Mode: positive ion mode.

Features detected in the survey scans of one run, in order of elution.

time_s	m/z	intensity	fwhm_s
58	455.079	7.2e1	8
58	861.047	5.4e1	5
58	175.116	4.2e1	8
58	798.046	2.1e1	5
58	362.986	2.0e1	8
59	244.981	6.7e1	3
59	1201.121	6.7e1	7
59	499.081	4.9e1	9
59	911.156	3.8e1	3
59	561.001	3.2e1	9
59	143.035	2.9e1	3
59	120.070	2.4e1	4
59	1581.113	2.2e1	5
59	531.027	1.9e1	3
59	113.027	1.8e1	6
59	501.001	5.1e1	4
59	607.034	3.2e1	4
59	105.114	2.5e1	4
60	243.987	4.4e1	4
60	104.069	1.8e1	6
60	845.050	1.5e1	5
60	463.041	6.9e1	5
60	517.966	3.9e1	4
60	1544.185	2.2e1	5
60	553.022	2.1e1	6
61	860.034	3.7e1	5
61	941.022	2.0e1	3
61	875.008	1.6e1	5
61	165.056	4.5e1	8
61	123.048	3.8e1	4
61	304.134	3.8e1	7
62	874.017	2.1e1	7
62	493.985	1.9e1	8
62	838.067	1.9e1	4
62	177.048	1.5e1	4
63	335.047	2.9e1	3
63	203.050	1.7e1	6
63	110.011	1.5e1	4
63	261.031	5.7e1	6
63	592.945	2.1e1	3
63	116.079	1.6e1	5
64	145.051	3.3e1	8
64	807.112	2.3e1	2
64	123.050	3.3e1	9
64	275.981	2.8e1	5
65	494.977	4.8e1	3
65	500.994	3.2e1	2
65	994.950	1.6e1	3
65	305.126	2.2e1	9
65	462.145	1.4e1	3
66	147.078	5.9e1	6
66	157.013	2.2e1	7
67	247.030	4.7e1	5
68	203.047	2.0e1	5
68	531.022	2.9e1	4
70	322.958	2.2e1	4
70	138.055	2.2e1	5
70	276.110	1.7e1	3
70	116.038	1.6e1	5
70	805.113	1.5e1	4
70	463.033	3.9e1	4
70	177.036	3.8e1	5
70	325.102	1.8e1	5
70	102.061	1.6e1	3
71	494.981	4.5e1	3
71	489.163	2.6e1	9
72	396.011	3.3e1	8
72	139.002	1.6e1	3
72	150.062	2.0e1	6
73	113.027	1.6e1	7
74	572.035	2.8e1	5
74	276.107	7.5e1	4
74	362.988	4.2e1	7
74	133.063	1.7e1	7
74	199.014	1.4e1	4
75	230.986	3.9e1	10
75	490.154	2.0e1	5
75	111.011	1.9e1	7
76	476.133	1.5e1	5
77	589.016	3.0e1	6
77	130.051	5.2e1	9
78	277.092	7.7e1	3
78	275.982	3.6e1	9
78	127.045	3.5e1	6
78	397.021	3.2e1	3
78	514.085	4.9e1	3
78	157.014	2.6e1	9
78	174.075	1.7e1	3
79	460.176	6.9e1	4
79	152.059	6.4e1	4
79	115.043	2.2e1	16
80	365.078	4.7e1	5
80	124.043	4.6e1	3
80	138.056	1.9e1	4
80	544.018	1.8e1	6
80	247.030	1.7e1	8
81	393.960	1.5e1	4
81	130.970	1.6e1	3
82	139.005	3.4e1	8
82	111.016	1.7e1	7
